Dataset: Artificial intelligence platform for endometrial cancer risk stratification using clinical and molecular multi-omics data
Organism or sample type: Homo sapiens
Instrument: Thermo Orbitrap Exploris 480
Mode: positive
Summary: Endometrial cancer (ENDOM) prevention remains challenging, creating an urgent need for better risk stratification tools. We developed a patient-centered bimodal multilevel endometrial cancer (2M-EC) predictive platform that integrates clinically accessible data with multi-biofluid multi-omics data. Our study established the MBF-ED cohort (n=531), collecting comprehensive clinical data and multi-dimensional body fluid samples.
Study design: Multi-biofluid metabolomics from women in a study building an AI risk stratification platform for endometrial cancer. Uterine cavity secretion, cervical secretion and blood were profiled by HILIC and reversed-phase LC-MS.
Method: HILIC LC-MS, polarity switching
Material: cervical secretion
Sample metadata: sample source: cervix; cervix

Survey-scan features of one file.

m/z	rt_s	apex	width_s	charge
226.159	159	1.6e7	6	1
806.569	160	7.3e7	8	1
810.600	160	5.0e7	9	1
808.583	160	4.2e7	9	1
796.621	160	6.5e6	10	1
724.527	160	5.3e6	11	1
768.589	160	1.4e7	10	-
86.953	160	4.6e6	5	-
812.613	162	1.4e7	10	1
782.569	162	1.3e8	9	1
769.593	162	7.6e6	9	-
742.574	162	6.9e6	9	1
772.620	163	7.7e6	9	-
786.599	164	1.1e8	8	-
770.605	164	1.7e7	9	1
780.552	164	1.2e7	11	-
87.177	164	4.8e6	7	-
804.551	164	4.2e6	9	-
87.401	164	3.8e6	8	-
784.584	166	1.3e8	7	1
787.603	166	5.1e7	8	1
184.073	166	1.8e7	9	1
744.590	166	1.4e7	7	1
230.248	166	1.3e7	7	1
84.286	166	9.2e6	4	-
781.556	166	5.6e6	10	-
194.139	166	4.6e6	11	-
758.569	167	2.4e8	7	1
760.583	167	1.1e8	7	1
756.553	167	1.5e7	7	1
746.604	167	5.2e6	8	1
84.398	167	4.5e6	7	-
130.159	168	1.2e7	3	1
210.134	168	1.7e7	11	1
732.553	169	1.5e7	7	1
730.538	169	4.3e6	7	1
114.066	173	7.5e6	3	-
137.046	174	5.7e7	3	1
772.548	174	4.3e6	7	1
788.543	174	4.0e6	8	1
126.022	177	1.6e7	5	-
154.017	177	1.0e7	5	-
197.981	178	8.2e6	7	-
175.999	178	7.1e6	3	-
213.955	178	4.4e6	5	-
453.343	178	3.3e7	9	1
388.946	178	3.8e6	4	-
86.071	179	4.5e6	5	1
774.564	179	3.6e6	7	1
814.559	179	3.6e6	10	1
227.125	180	7.2e6	6	1
115.063	180	6.0e6	9	1
114.066	180	4.7e8	9	1
268.104	180	2.1e8	9	1
136.062	180	4.3e7	11	1
115.070	180	2.2e7	9	1
136.048	181	1.0e7	7	-
816.574	181	7.2e6	7	1
818.589	181	6.5e6	7	1
130.159	184	5.5e6	7	1
790.559	184	2.2e7	7	1
102.128	184	8.0e6	29	-
812.542	184	4.3e6	7	1
331.205	184	3.9e6	6	1
428.374	188	5.2e6	4	1
677.450	188	4.7e6	5	1
426.358	189	1.2e7	4	1
424.342	191	7.7e6	3	1
400.342	193	1.3e7	4	1
530.287	196	4.7e6	5	1
428.374	197	1.2e7	5	1
426.358	198	2.4e7	5	1
166.072	199	5.4e6	7	1
424.342	200	1.7e7	5	1
703.574	200	5.0e6	3	1
701.559	201	5.9e6	4	1
400.342	202	2.9e7	5	1
210.080	205	2.6e7	7	1
232.062	205	4.5e6	7	1
372.311	206	5.8e6	5	1
370.295	206	3.8e6	5	1
368.279	208	3.8e6	5	1
701.559	208	1.3e7	5	1
703.574	208	1.1e7	5	1
566.427	210	1.6e7	9	1
591.421	210	1.3e7	10	1
184.073	210	5.5e6	15	1
588.409	210	4.3e6	9	1
296.215	210	6.4e6	9	2
344.280	211	5.9e6	5	1
909.546	211	4.8e6	5	1
651.535	212	4.6e6	6	1
342.264	212	3.9e6	5	1
524.371	213	4.0e7	4	1
627.535	213	2.2e7	6	1
522.355	214	2.4e7	5	-
480.345	214	5.3e6	5	1
599.503	214	5.1e6	6	1
220.097	214	3.8e6	7	1
202.086	215	3.6e6	6	1
208.133	216	4.9e7	7	1
603.535	216	5.9e6	6	1
286.090	216	5.2e6	8	1
601.519	216	3.7e6	6	1
264.108	216	1.0e7	10	-
568.339	217	4.5e6	5	1
438.298	218	5.2e6	5	1
575.503	218	3.7e6	5	1
524.371	219	6.5e7	5	1
316.248	219	3.0e7	5	1
544.339	219	1.6e7	5	1
546.353	219	1.5e7	5	1
562.327	219	6.5e6	5	1
560.312	219	3.9e6	5	1
522.355	220	3.3e7	5	1
314.233	220	2.7e7	5	1
520.340	221	2.9e7	5	1
188.071	221	2.9e7	7	1
247.144	221	2.2e7	7	1
542.322	221	5.0e6	5	1
269.126	221	3.9e6	7	1
496.339	222	1.4e8	5	1
518.322	222	2.6e7	5	1
534.296	222	1.5e7	5	1
494.324	224	4.3e6	5	1
312.217	224	3.6e6	8	1
482.325	224	4.5e6	5	1
275.143	228	3.9e6	5	1
288.217	229	3.3e7	6	1
310.202	230	3.7e6	7	1
307.044	234	4.4e6	7	1
210.110	237	1.7e7	7	1
170.118	237	1.1e7	7	1
286.202	238	1.4e7	7	1
334.274	239	2.5e7	6	1
260.186	248	2.2e7	5	1
196.094	266	3.9e6	7	1
246.170	266	3.7e7	7	1
136.062	275	9.2e6	17	-
120.081	275	8.5e6	3	1
127.098	276	4.5e6	21	1
166.086	277	7.1e6	7	1
86.097	282	6.3e6	3	1
232.154	283	3.1e7	7	1
132.102	284	5.3e6	7	1
255.091	288	2.8e7	5	1
293.047	288	5.1e6	6	1
326.255	290	4.2e6	7	1
118.086	291	2.3e7	3	-
144.101	293	1.5e8	6	1
166.084	293	1.6e7	6	1
182.058	293	8.8e6	7	1
309.178	293	5.5e6	4	1
287.197	293	4.5e6	5	1
104.107	293	4.5e6	3	-
118.086	294	1.1e8	4	1
283.163	294	9.7e6	4	1
140.068	294	9.3e6	7	1
156.042	294	6.9e6	8	1
257.147	294	5.7e6	5	1
130.086	294	5.5e6	7	1
261.181	294	4.3e6	4	1
86.096	295	4.3e6	6	-
247.202	296	6.7e6	5	1
104.107	301	1.6e8	15	1
603.342	304	5.3e6	5	1
218.139	306	1.9e7	8	1
843.869	310	1.3e7	5	1
859.842	310	7.4e6	5	1
821.887	312	1.3e8	6	1
118.086	312	1.4e7	24	-
803.876	312	6.6e6	6	1
91.321	312	4.7e6	5	-
946.901	313	1.7e7	5	1
282.120	313	5.2e6	7	1
108.011	314	4.4e6	7	-
126.022	316	9.8e7	8	1
773.076	317	5.4e6	8	1
160.097	318	5.0e7	8	1
72.081	320	6.5e6	3	-
239.106	322	1.3e7	5	1
72.081	322	7.5e6	5	1
186.087	322	4.4e6	5	1
277.062	323	3.8e6	5	1
843.869	325	7.3e6	11	1
838.913	325	6.6e6	7	1
859.843	326	6.9e6	11	1
229.155	326	2.2e7	6	1
241.155	328	1.8e7	7	1
70.065	329	6.8e6	2	-
85.028	330	1.8e7	3	-
262.165	330	4.1e6	9	1
70.065	331	1.1e7	3	-
204.123	332	4.5e8	7	1
85.028	332	2.1e7	3	1
145.049	332	8.0e6	7	1
116.071	333	4.8e7	6	1
70.065	334	1.2e7	6	1
106.086	339	7.9e6	18	1
136.062	341	1.4e7	9	-
136.062	345	1.6e7	4	-
162.112	345	1.2e7	8	1
248.150	345	1.4e7	7	-
136.062	350	1.8e7	5	-
236.149	354	7.9e6	8	1
182.092	354	6.2e6	6	1
254.108	354	4.0e6	14	2
245.107	355	2.1e7	6	1
184.090	355	1.8e7	6	1
253.109	355	6.9e6	14	2
201.117	355	5.2e6	6	1
120.102	355	3.9e6	59	1
283.063	357	1.2e7	3	1
176.875	362	4.5e7	21	-
94.930	362	1.0e7	21	-
178.873	362	9.9e6	21	-
104.107	363	4.9e6	14	-
132.076	366	9.4e6	3	-
90.055	368	6.1e6	2	-
170.033	370	5.3e6	7	-
132.076	372	1.1e8	8	1
90.055	372	9.5e6	7	-
200.068	377	5.5e6	8	-
102.091	379	4.3e6	11	-
162.112	380	3.4e8	10	1
103.039	380	9.3e6	9	-
162.108	382	5.2e6	9	-
129.066	385	4.9e6	7	-
194.139	388	4.9e6	17	-
130.050	393	2.4e7	8	1
147.076	393	1.5e7	8	1
84.044	393	1.1e7	7	-
229.155	397	8.6e6	8	1
136.062	397	7.7e6	19	-
203.114	398	9.0e6	7	-
241.155	400	6.7e6	7	1
146.117	401	1.1e7	5	1
148.060	401	7.7e6	3	-
144.927	402	6.8e6	17	-
214.006	403	1.0e7	5	-
192.024	403	7.3e6	5	-
104.992	404	7.3e7	3	-
296.009	404	6.4e6	5	-
284.972	405	4.2e6	15	-
104.107	410	3.8e6	8	-
221.019	410	3.7e6	8	-
186.995	411	7.9e7	16	1
515.007	411	1.9e7	13	1
562.930	411	1.3e7	15	-
268.999	412	1.3e8	15	1
104.992	412	8.3e7	15	1
292.960	412	4.4e7	17	-
433.004	412	2.3e7	14	1
538.968	412	1.8e7	15	1
316.921	412	1.8e7	20	1
456.965	412	1.4e7	15	-
374.962	412	1.4e7	16	-
480.927	412	1.3e7	17	-
620.971	412	1.2e7	13	1
644.933	412	1.2e7	15	1
726.936	412	9.5e6	14	1
332.952	412	9.4e6	18	-
702.974	412	9.0e6	12	-
668.894	412	8.7e6	15	-
750.897	412	8.2e6	15	-
586.891	412	8.0e6	17	1
602.922	412	7.1e6	17	1
597.010	412	6.9e6	12	1
414.955	412	6.3e6	17	-
808.939	412	5.9e6	13	1
504.888	412	5.6e6	18	-
784.977	412	5.6e6	12	1
774.858	412	4.7e6	16	-
708.886	412	4.0e6	17	-
890.941	412	3.8e6	11	1
250.949	412	1.3e7	18	-
351.001	412	8.4e6	15	1
832.899	412	6.1e6	13	1
684.925	412	4.0e6	16	1
856.861	412	3.8e6	14	-
226.988	413	1.8e7	18	-
496.958	413	9.3e6	17	-
438.916	413	6.8e6	18	-
578.961	413	5.4e6	15	1
692.855	413	4.4e6	17	-
128.953	413	1.0e8	16	1
280.092	413	2.8e7	8	-
398.924	413	1.4e7	18	-
144.985	413	9.7e6	18	-
520.919	413	6.9e6	18	1
626.883	415	4.3e6	18	-
544.880	415	4.2e6	18	-
422.885	415	5.3e6	20	-
234.918	416	6.3e6	32	-
870.703	416	4.1e6	15	-
446.846	416	4.0e6	17	-
610.852	417	3.8e6	18	-
356.913	419	7.0e6	21	-
658.774	419	4.0e6	9	-
764.738	419	3.8e6	9	-
954.684	419	3.6e6	15	-
274.911	419	8.9e6	32	-
340.882	419	5.6e6	32	-
380.874	419	4.2e6	9	-
164.920	422	2.6e7	5	-
246.924	422	7.4e6	5	-
328.926	422	5.6e6	5	-
142.938	423	4.9e6	5	-
212.043	441	5.3e6	7	1
128.953	443	1.5e7	3	-
128.953	450	1.0e7	11	-
304.300	464	8.6e6	2	-
136.062	464	6.6e6	82	1
104.107	464	4.7e6	3	-
162.112	464	4.4e6	3	-
132.077	464	3.8e6	3	-
527.158	471	6.4e6	8	1
118.086	493	6.5e6	61	1
104.107	494	4.9e6	7	-
162.112	495	5.6e6	7	-
184.073	509	3.5e7	26	-
175.119	547	1.4e7	49	1
118.086	592	5.4e6	28	-
616.176	597	1.6e7	19	1
74.096	624	3.7e6	6	-
74.096	632	4.8e6	10	-
74.096	639	6.5e6	11	-
74.096	646	1.0e7	9	1
74.096	656	1.4e7	10	-
74.096	662	1.4e7	5	-
74.096	664	1.4e7	3	-
74.096	671	1.5e7	5	1
102.128	672	3.6e6	5	-
74.096	677	1.4e7	5	-
102.128	677	3.6e6	3	-
102.128	684	4.0e6	8	-
102.128	693	4.2e6	5	-
74.096	694	1.5e7	8	-
102.128	698	4.5e6	6	1
74.096	701	1.7e7	4	-
74.096	707	1.6e7	6	-
102.128	707	4.6e6	8	-
102.128	715	4.7e6	7	-
